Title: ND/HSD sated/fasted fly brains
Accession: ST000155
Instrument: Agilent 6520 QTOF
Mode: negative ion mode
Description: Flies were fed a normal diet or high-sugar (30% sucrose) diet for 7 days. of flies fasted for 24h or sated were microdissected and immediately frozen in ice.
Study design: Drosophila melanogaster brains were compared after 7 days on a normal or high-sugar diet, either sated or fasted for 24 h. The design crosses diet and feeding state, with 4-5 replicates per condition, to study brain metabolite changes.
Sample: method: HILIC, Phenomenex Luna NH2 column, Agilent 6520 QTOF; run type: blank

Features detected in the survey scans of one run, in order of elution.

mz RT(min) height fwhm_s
577.820 32.13 7.9e2 97
165.021 32.13 5.9e2 10
533.813 32.15 1.1e3 86
358.880 32.15 7.9e2 21
517.854 32.17 1.0e3 9
499.843 32.17 5.6e2 28
275.109 32.20 6.7e2 16
727.989 32.20 5.3e2 23
135.972 32.22 7.2e2 24
657.793 32.23 5.3e2 21
259.920 32.25 1.1e3 41
1042.046 32.25 5.8e2 20
227.202 32.27 8.7e2 5
194.902 32.27 7.6e2 9
209.934 32.27 6.2e2 52
312.981 32.27 5.9e2 58
490.799 32.27 5.8e2 27
272.880 32.28 5.5e2 15
193.053 32.30 7.9e2 6
176.983 32.30 5.6e2 11
457.831 32.35 1.3e3 26
358.880 32.35 1.0e3 28
413.873 32.35 7.0e2 9
176.929 32.35 6.6e2 25
209.065 32.35 5.6e2 9
193.057 32.37 1.2e3 12
196.905 32.37 7.2e2 8
263.043 32.38 6.1e2 6
265.150 32.40 9.2e2 13
150.933 32.42 1.1e3 7
477.840 32.45 9.1e2 65
212.917 32.45 5.9e2 7
195.033 32.45 5.5e2 17
441.874 32.47 6.2e2 31
134.972 32.47 5.5e2 18
254.903 32.47 5.2e2 7
235.181 32.48 1.2e3 160
517.851 32.48 9.4e2 49
260.918 32.48 7.2e2 44
274.880 32.50 1.3e3 74
247.052 32.50 1.0e3 17
520.846 32.50 7.8e2 31
116.998 32.50 6.3e2 35
1042.046 32.50 5.3e2 15
209.933 32.52 6.8e2 34
358.876 32.53 7.8e2 13
176.931 32.53 5.7e2 14
265.148 32.55 1.0e3 29
199.170 32.55 8.6e2 40
415.874 32.57 9.7e2 48
330.916 32.57 8.0e2 47
212.914 32.57 7.1e2 6
141.016 32.57 6.6e2 23
233.046 32.58 1.1e3 41
413.874 32.58 8.1e2 11
152.932 32.62 1.0e3 48
196.909 32.62 6.4e2 7
490.806 32.62 5.1e2 7
1031.971 32.63 8.4e2 21
254.907 32.63 8.2e2 49
439.872 32.63 8.0e2 12
638.784 32.63 6.0e2 28
706.994 32.63 6.0e2 57
434.971 32.65 8.6e2 92
439.875 32.67 8.0e2 80
639.783 32.67 5.3e2 20
691.977 32.68 1.2e3 49
606.001 32.70 6.7e2 27
435.084 32.72 1.1e3 20
257.927 32.72 9.0e2 9
196.903 32.72 9.0e2 24
314.901 32.72 6.4e2 19
380.905 32.73 9.6e2 20
137.936 32.75 7.7e2 25
214.911 32.75 6.5e2 7
417.075 32.75 6.2e2 25
293.891 32.78 1.3e3 51
312.985 32.80 5.4e2 8
212.075 32.82 6.1e2 81
413.824 32.83 8.3e2 17
212.913 32.83 7.2e2 12
579.817 32.85 7.8e2 44
374.852 32.85 7.1e2 81
580.809 32.85 6.1e2 12
253.020 32.87 1.0e3 75
520.846 32.87 7.0e2 39
276.928 32.87 5.6e2 9
214.913 32.90 1.1e3 150
259.921 32.90 1.0e3 77
312.978 32.90 5.9e2 11
1042.038 32.92 7.0e2 23
356.848 32.92 5.3e2 12
399.864 32.93 8.4e2 11
165.020 32.95 8.5e2 12
212.916 32.97 7.8e2 10
388.816 32.97 5.2e2 23
448.988 32.97 5.2e2 9
356.996 33.00 1.1e3 33
807.992 33.00 5.8e2 69
193.054 33.02 1.2e3 130
358.879 33.02 9.9e2 51
441.872 33.02 6.1e2 46
98.951 33.02 6.0e2 14
261.056 33.02 5.4e2 4
318.887 33.03 1.1e3 35
416.870 33.03 7.2e2 34
727.992 33.03 6.4e2 38
1031.982 33.03 6.0e2 26
174.059 33.03 6.0e2 56
233.045 33.05 1.1e3 32
287.911 33.05 8.8e2 41
294.889 33.07 1.0e3 45
458.830 33.07 1.0e3 67
272.879 33.07 6.3e2 68
195.037 33.07 6.3e2 17
94.981 33.08 6.2e2 32
134.971 33.08 5.7e2 48
560.804 33.08 5.5e2 71
706.997 33.08 5.5e2 17
196.908 33.10 8.4e2 24
176.930 33.10 8.3e2 31
195.032 33.10 6.6e2 48
275.104 33.10 6.0e2 20
442.869 33.12 5.5e2 43
233.047 33.13 1.1e3 7
356.993 33.13 1.0e3 38
177.039 33.15 1.2e3 11
435.086 33.15 1.1e3 20
417.071 33.15 7.1e2 9
366.886 33.15 5.5e2 22
455.835 33.17 1.1e3 41
205.159 33.17 8.0e2 39
374.858 33.17 7.9e2 8
261.058 33.17 6.7e2 17
638.780 33.17 6.6e2 11
606.003 33.17 6.6e2 14
435.082 33.18 1.2e3 11
121.030 33.18 1.1e3 79
275.108 33.18 6.7e2 24
330.917 33.20 8.6e2 19
417.075 33.20 8.3e2 17
259.919 33.20 7.8e2 11
265.148 33.22 9.1e2 51
294.892 33.22 7.1e2 13
536.806 33.23 1.1e3 117
580.813 33.23 5.8e2 76
455.835 33.25 9.5e2 47
314.905 33.25 9.3e2 6
519.850 33.25 8.2e2 35
275.104 33.25 6.0e2 7
477.840 33.25 5.7e2 16
517.847 33.27 1.0e3 11
209.070 33.27 7.0e2 17
161.029 33.27 6.2e2 8
152.931 33.28 9.0e2 52
256.237 33.28 6.2e2 44
939.998 33.28 5.6e2 12
257.924 33.30 1.3e3 59
138.938 33.32 8.6e2 115
212.913 33.32 7.6e2 20
579.811 33.32 6.7e2 10
176.982 33.32 5.3e2 12
260.919 33.33 8.4e2 41
533.813 33.33 7.2e2 43
173.076 33.33 6.9e2 32
855.981 33.33 5.5e2 64
656.795 33.33 5.4e2 18
353.858 33.35 5.9e2 19
356.847 33.35 5.4e2 30
434.972 33.37 7.0e2 37
165.020 33.37 6.6e2 16
135.970 33.38 7.0e2 7
254.907 33.38 5.8e2 14
247.051 33.40 1.0e3 41
227.203 33.40 8.7e2 7
141.017 33.40 8.0e2 50
656.784 33.40 5.4e2 20
638.781 33.43 5.3e2 9
293.889 33.45 7.9e2 16
209.067 33.45 7.6e2 15
196.903 33.45 7.4e2 14
212.074 33.45 6.0e2 29
138.018 33.47 5.6e2 10
727.991 33.47 5.2e2 23
233.045 33.48 1.2e3 138
186.973 33.48 1.1e3 120
413.877 33.48 6.8e2 13
490.797 33.50 7.8e2 40
457.831 33.52 1.3e3 95
477.837 33.52 5.5e2 16
416.875 33.53 6.5e2 10
198.953 33.53 6.3e2 15
152.934 33.53 6.0e2 7
211.928 33.53 5.5e2 6
257.925 33.55 1.2e3 66
1031.978 33.55 7.0e2 54
254.907 33.58 6.4e2 14
281.250 33.58 6.1e2 20
312.982 33.58 5.6e2 13
311.905 33.60 7.6e2 16
176.928 33.62 9.0e2 30
314.900 33.62 8.3e2 29
594.782 33.62 5.8e2 9
275.106 33.62 5.7e2 23
318.889 33.63 9.7e2 11
227.203 33.63 7.4e2 9
380.904 33.67 9.1e2 64
330.915 33.67 7.0e2 19
520.846 33.68 6.2e2 32
579.813 33.70 6.8e2 29
173.079 33.70 6.6e2 10
417.070 33.70 5.6e2 6
435.086 33.72 1.3e3 8
399.862 33.72 6.0e2 34
274.881 33.73 1.3e3 51
358.875 33.73 7.3e2 10
416.870 33.75 6.3e2 32
413.823 33.75 6.2e2 8
150.936 33.77 1.2e3 100
430.837 33.77 9.0e2 17
318.891 33.77 8.1e2 9
212.074 33.77 7.0e2 15
413.866 33.77 6.3e2 19
254.905 33.77 6.2e2 10
294.890 33.78 8.7e2 112
260.918 33.78 7.1e2 14
594.774 33.78 6.8e2 82
247.047 33.80 1.2e3 28
552.818 33.80 1.0e3 36
318.886 33.80 9.7e2 31
656.795 33.80 7.4e2 7
577.817 33.80 5.8e2 25
256.238 33.83 5.6e2 25
165.022 33.83 5.3e2 26
168.961 33.85 6.4e2 29
366.884 33.85 5.6e2 47
430.832 33.85 5.4e2 10
415.876 33.87 6.3e2 17
196.905 33.88 7.2e2 24
519.853 33.88 6.7e2 9
176.980 33.88 5.8e2 8
214.915 33.90 9.5e2 13
227.201 33.90 8.5e2 33
209.070 33.90 8.2e2 10
638.781 33.90 6.1e2 16
578.818 33.92 1.1e3 21
114.925 33.92 9.5e2 17
374.850 33.93 6.7e2 10
416.871 33.93 5.4e2 11
312.986 33.93 5.2e2 8
261.060 33.95 8.0e2 8
794.008 33.95 7.9e2 16
1031.972 33.95 7.3e2 7
330.913 33.95 5.9e2 9
807.987 33.95 5.6e2 17
519.849 33.95 5.4e2 12
477.839 33.97 7.1e2 58
413.859 33.97 6.3e2 6
265.146 33.98 7.7e2 19
415.870 33.98 7.3e2 18
195.029 33.98 6.8e2 17
293.893 34.00 8.6e2 10
354.857 34.00 6.9e2 28
311.906 34.05 8.1e2 29
254.906 34.05 6.1e2 11
517.857 34.05 5.6e2 11
353.857 34.05 5.2e2 15
500.838 34.07 8.6e2 67
354.854 34.07 6.6e2 18
263.040 34.07 6.2e2 10
706.995 34.07 6.0e2 37
1034.992 34.07 5.3e2 19
116.996 34.08 7.1e2 18
176.930 34.08 7.1e2 10
152.929 34.08 7.1e2 8
129.092 34.08 6.7e2 58
174.057 34.08 6.1e2 16
260.916 34.08 5.4e2 5
212.913 34.10 8.9e2 63
434.968 34.10 6.9e2 34
314.898 34.10 6.2e2 19
533.814 34.10 6.2e2 23
881.028 34.10 6.1e2 13
312.982 34.10 6.0e2 12
212.075 34.10 5.4e2 9
287.911 34.13 7.7e2 79
656.789 34.13 5.7e2 21
214.915 34.15 7.8e2 9
330.917 34.15 7.6e2 18
214.912 34.17 1.0e3 28
227.202 34.17 8.1e2 22
416.869 34.18 5.6e2 13
958.978 34.20 8.1e2 14
727.990 34.20 6.4e2 75
150.936 34.22 1.2e3 53
417.075 34.22 7.9e2 13
312.987 34.22 5.3e2 17
435.084 34.23 1.2e3 31
209.066 34.23 9.0e2 25
254.903 34.23 6.6e2 11
256.236 34.23 6.1e2 8
314.904 34.23 6.1e2 7
577.822 34.23 5.4e2 12
439.879 34.23 5.3e2 35
380.902 34.25 6.8e2 6
517.847 34.25 6.6e2 17
881.024 34.25 5.2e2 42
606.001 34.25 5.1e2 23
358.880 34.27 9.1e2 52
168.964 34.27 5.6e2 25
439.873 34.28 5.5e2 29
161.026 34.28 5.4e2 26
135.972 34.30 6.9e2 22
415.875 34.32 6.8e2 29
253.020 34.33 9.6e2 35
519.846 34.33 7.0e2 15
94.981 34.33 5.7e2 52
198.952 34.33 5.6e2 18
807.995 34.35 6.2e2 31
311.903 34.35 5.8e2 9
281.248 34.37 5.8e2 34
314.899 34.37 5.7e2 5
212.078 34.40 7.2e2 10
195.033 34.40 6.8e2 27
134.974 34.42 6.8e2 11
235.180 34.43 7.2e2 10
380.904 34.45 8.1e2 12
533.811 34.45 7.4e2 97
176.929 34.45 7.0e2 33
330.920 34.45 6.2e2 8
314.903 34.47 6.5e2 32
517.851 34.47 6.0e2 5
519.848 34.47 5.6e2 31
265.149 34.48 1.0e3 51
114.927 34.48 8.3e2 60
274.880 34.50 1.1e3 40
364.890 34.50 7.5e2 37
293.890 34.52 1.2e3 38
196.905 34.52 6.9e2 11
354.856 34.52 6.1e2 8
254.907 34.53 1.0e3 22
141.016 34.53 6.8e2 43
209.071 34.55 6.3e2 17
578.812 34.57 1.0e3 30
129.092 34.57 8.2e2 32
152.932 34.57 7.6e2 16
458.832 34.57 7.3e2 22
430.832 34.57 6.0e2 22
194.901 34.57 5.2e2 10
227.200 34.58 8.4e2 36
259.918 34.58 7.4e2 11
339.894 34.58 5.2e2 17
275.107 34.60 6.4e2 29
440.871 34.62 1.0e3 98
958.976 34.62 8.1e2 8
254.902 34.62 6.7e2 13
212.073 34.63 7.4e2 46
434.972 34.63 6.6e2 38
374.855 34.63 6.0e2 21
247.050 34.65 1.2e3 53
173.077 34.65 6.7e2 59
152.929 34.65 6.2e2 8
257.925 34.67 1.1e3 25
259.922 34.68 8.0e2 18
417.073 34.68 7.8e2 11
276.934 34.68 6.9e2 11
134.970 34.68 6.1e2 12
434.101 34.70 7.4e2 18
417.078 34.70 5.6e2 12
257.923 34.72 9.3e2 12
114.925 34.72 8.8e2 37
358.875 34.72 7.7e2 5
209.066 34.72 7.4e2 17
260.919 34.72 6.6e2 29
706.995 34.72 6.5e2 61
176.982 34.72 6.1e2 28
380.905 34.72 6.0e2 17
177.040 34.73 1.1e3 29
196.904 34.73 8.4e2 16
293.177 34.73 6.3e2 33
517.851 34.75 6.2e2 44
185.153 34.75 5.3e2 15
193.053 34.77 1.0e3 20
318.887 34.77 9.1e2 43
254.905 34.77 7.5e2 34
152.932 34.78 9.7e2 21
209.933 34.78 6.7e2 121
199.169 34.80 8.3e2 34
287.914 34.80 6.6e2 17
119.977 34.80 6.3e2 15
214.913 34.82 1.1e3 35
165.018 34.82 6.0e2 12
578.816 34.83 9.0e2 22
285.048 34.85 1.0e3 10
212.916 34.87 8.4e2 8
141.017 34.88 8.1e2 22
352.855 34.90 1.2e3 7
138.940 34.90 7.5e2 9
477.842 34.90 6.0e2 29
256.236 34.90 5.6e2 55
